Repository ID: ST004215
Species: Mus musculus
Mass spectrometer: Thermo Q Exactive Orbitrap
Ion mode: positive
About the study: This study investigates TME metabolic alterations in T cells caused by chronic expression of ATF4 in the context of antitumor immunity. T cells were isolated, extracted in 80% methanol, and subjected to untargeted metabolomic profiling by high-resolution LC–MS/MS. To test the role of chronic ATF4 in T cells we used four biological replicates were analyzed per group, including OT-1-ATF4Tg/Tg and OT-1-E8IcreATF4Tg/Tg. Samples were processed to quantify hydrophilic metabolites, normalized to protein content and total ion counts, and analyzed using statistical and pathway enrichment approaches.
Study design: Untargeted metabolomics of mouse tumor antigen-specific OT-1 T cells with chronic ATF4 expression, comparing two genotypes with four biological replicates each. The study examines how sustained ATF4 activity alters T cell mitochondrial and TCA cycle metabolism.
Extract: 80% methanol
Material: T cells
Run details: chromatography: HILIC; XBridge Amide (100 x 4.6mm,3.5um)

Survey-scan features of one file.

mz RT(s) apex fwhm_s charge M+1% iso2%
118.0721 788 3.0e4 13 - - -
181.0283 789 1.8e5 97 - - -
278.0631 789 8.9e4 32 - - -
466.0127 789 7.3e4 25 - - -
428.0360 789 6.8e4 69 - - -
222.0547 789 5.9e4 97 - - -
206.0773 789 3.8e4 92 - - -
202.1800 789 3.7e4 22 - - -
203.1582 789 3.4e4 10 - - -
105.0658 789 3.4e4 10 - - -
132.0968 791 5.5e5 28 - - -
528.9395 791 5.4e5 15 1 11 -
115.1230 791 3.7e5 20 - - -
550.9215 791 3.5e5 28 - - -
484.9748 791 3.0e5 18 - - -
523.9850 791 6.2e4 15 - - -
588.8762 791 5.4e4 20 - - -
200.0228 791 5.1e4 43 - - -
519.0285 793 1.5e5 17 - - -
547.9716 793 3.1e4 8 - - -
83.0629 794 3.0e4 13 - - -
444.0311 798 2.5e5 20 1 14 -
544.9138 798 7.9e4 17 - - -
566.8946 798 6.1e4 18 - - -
133.0995 799 1.9e5 7 - - -
118.0819 799 1.2e5 20 - - -
217.1043 799 9.2e4 35 - - -
247.1662 799 5.5e4 118 - - -
487.9951 799 3.6e4 17 - - -
290.9096 799 3.5e4 10 - - -
74.0964 801 5.8e5 35 - - -
132.0969 801 5.6e5 44 - - -
118.0823 801 1.2e5 25 - - -
166.0788 801 4.8e4 20 - - -
243.2064 803 9.4e4 24 - - -
176.1392 803 4.6e4 20 - - -
219.1853 803 4.4e4 104 - - -
195.1491 804 3.8e4 32 - - -
74.0964 806 6.2e5 8 - - -
79.0291 806 1.1e5 245 - - -
744.0807 806 8.2e4 20 - - -
104.1070 808 7.9e4 156 - - -
105.0460 808 3.3e4 13 - - -
129.0741 808 3.2e4 20 - - -
427.0946 809 7.1e4 20 - - -
132.0796 811 7.0e4 45 - - -
132.1233 811 5.7e4 57 - - -
218.1496 811 4.5e4 153 - - -
701.0844 814 3.4e4 12 - - -
695.0763 814 3.1e4 10 - - -
120.0928 814 2.9e4 32 - - -
257.2334 814 2.8e4 24 - - -
158.1650 816 7.4e5 161 - - -
635.1396 816 3.6e5 12 1 25 14
657.1217 816 1.5e5 12 1 31 -
311.2435 816 6.1e4 32 - - -
133.0792 816 5.1e4 55 - - -
651.1131 816 5.0e4 12 - - -
200.1392 816 4.6e4 123 - - -
213.2072 816 3.2e4 29 - - -
160.1160 816 2.8e4 25 - - -
156.1494 818 7.8e5 160 - - -
679.1024 818 7.9e4 13 - - -
308.2175 818 5.8e4 29 - - -
217.1544 818 3.7e4 190 - - -
133.0990 823 2.4e5 37 - - -
102.0662 823 3.2e4 79 - - -
138.9384 823 3.1e4 121 - - -
140.1068 823 3.0e4 59 - - -
74.0600 824 8.3e5 62 - - -
505.9732 824 3.7e5 15 1 10 -
501.0179 824 2.1e5 18 - - -
132.0840 824 1.6e5 57 - - -
527.9557 824 1.4e5 12 - - -
245.0951 824 1.3e5 455 - - -
138.9732 824 1.3e5 81 - - -
132.1186 824 1.2e5 10 - - -
521.9471 824 6.3e4 17 - - -
259.2490 824 5.9e4 123 - - -
549.9378 824 5.6e4 12 - - -
118.0713 824 3.9e4 35 - - -
229.1004 824 3.5e4 50 - - -
191.1178 824 3.4e4 25 - - -
210.1234 824 3.4e4 67 - - -
168.0915 824 3.2e4 61 - - -
174.1599 824 3.0e4 136 - - -
571.9186 824 2.9e4 10 - - -
184.1332 824 2.8e4 30 - - -
230.1578 824 2.8e4 29 - - -
198.1488 824 2.8e4 24 - - -
132.1099 826 1.9e5 34 - - -
543.9295 826 5.1e4 20 - - -
118.0932 826 4.0e4 42 - - -
176.1181 826 3.7e4 54 - - -
193.0971 826 3.0e4 20 - - -
565.9097 826 2.9e4 13 - - -
74.0964 831 6.6e5 8 - - -
271.2376 831 3.9e5 25 - - -
136.9399 831 1.9e5 212 - - -
241.0491 831 8.6e4 56 - - -
